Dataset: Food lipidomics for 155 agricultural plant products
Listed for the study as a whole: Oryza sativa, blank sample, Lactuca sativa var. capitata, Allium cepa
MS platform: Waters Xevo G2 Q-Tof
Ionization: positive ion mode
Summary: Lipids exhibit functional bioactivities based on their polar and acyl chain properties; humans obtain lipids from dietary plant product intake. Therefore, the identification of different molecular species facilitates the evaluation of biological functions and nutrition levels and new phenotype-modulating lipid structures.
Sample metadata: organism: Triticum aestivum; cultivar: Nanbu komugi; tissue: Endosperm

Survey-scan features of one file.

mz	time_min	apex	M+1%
1000.816	6.64	7.0e2	-
833.231	6.64	6.4e2	-
171.103	6.64	6.3e2	-
209.115	6.64	5.8e2	-
260.150	6.64	8.9e2	-
933.723	6.64	6.5e2	-
934.679	6.65	1.3e3	-
926.754	6.65	7.2e2	-
1079.733	6.65	7.0e2	-
517.297	6.65	6.1e2	-
899.724	6.66	1.4e3	-
123.082	6.66	6.1e2	-
1063.778	6.67	1.7e3	77
933.680	6.67	1.2e3	-
926.784	6.67	1.1e3	-
940.803	6.67	8.8e2	-
890.775	6.67	6.7e2	-
856.685	6.67	6.5e2	-
874.758	6.68	8.4e2	-
1198.891	6.68	7.9e2	66
891.702	6.68	7.2e2	-
269.250	6.68	6.5e2	-
909.782	6.69	7.4e2	-
1006.790	6.69	7.1e2	-
1028.836	6.69	6.9e2	-
205.088	6.69	6.3e2	-
293.179	6.70	5.8e2	-
155.104	6.71	1.3e3	-
889.790	6.72	1.2e3	-
465.466	6.72	8.6e2	-
927.770	6.72	6.8e2	-
179.110	6.72	6.6e2	-
229.145	6.74	9.2e2	-
899.736	6.74	7.9e2	-
1052.797	6.74	6.7e2	-
188.959	6.75	1.6e3	-
925.752	6.75	8.7e2	-
244.151	6.75	7.7e2	-
450.349	6.75	6.5e2	-
245.138	6.75	6.2e2	-
205.085	6.75	1.1e3	-
1055.766	6.75	1.1e3	-
141.092	6.75	6.8e2	-
890.734	6.75	6.7e2	-
699.580	6.76	9.2e2	-
197.119	6.76	8.1e2	-
904.751	6.76	1.3e3	-
898.727	6.76	9.4e2	-
185.117	6.76	8.7e2	-
421.321	6.76	8.4e2	-
288.181	6.76	5.8e2	-
905.771	6.77	1.1e3	-
103.113	6.77	7.4e2	-
519.285	6.77	6.5e2	-
169.091	6.77	1.3e3	-
123.081	6.77	1.1e3	-
209.112	6.77	6.9e2	-
700.589	6.77	6.1e2	-
211.140	6.77	6.0e2	-
652.659	6.77	1.2e3	-
695.652	6.77	1.0e3	-
151.095	6.77	9.9e2	-
842.740	6.77	9.1e2	-
229.140	6.77	8.2e2	-
255.160	6.77	7.2e2	-
169.086	6.78	1.6e3	-
773.272	6.78	1.0e3	-
774.271	6.78	8.5e2	-
155.108	6.78	7.3e2	-
213.111	6.78	5.9e2	-
251.186	6.78	1.6e3	-
905.759	6.78	1.3e3	-
930.770	6.78	1.1e3	-
715.564	6.78	7.7e2	-
916.775	6.78	7.6e2	-
413.269	6.79	6.7e2	-
420.322	6.80	1.7e3	-
1076.820	6.80	9.2e2	-
211.135	6.81	1.2e3	-
867.705	6.81	1.2e3	-
1077.833	6.81	1.0e3	43
171.148	6.81	9.8e2	-
255.155	6.81	8.9e2	-
244.158	6.81	6.7e2	-
877.770	6.81	6.0e2	-
1054.729	6.82	9.3e2	-
934.789	6.82	8.8e2	-
449.336	6.82	7.2e2	-
185.117	6.82	7.1e2	-
1035.803	6.83	1.7e3	-
209.117	6.83	1.1e3	-
885.742	6.83	9.7e2	-
1018.880	6.83	9.1e2	-
1004.852	6.85	1.7e3	80
958.803	6.85	1.3e3	86
696.685	6.85	1.1e3	-
193.147	6.85	1.0e3	-
853.731	6.88	1.7e3	67
850.753	6.88	1.1e3	-
860.749	6.90	1.3e3	-
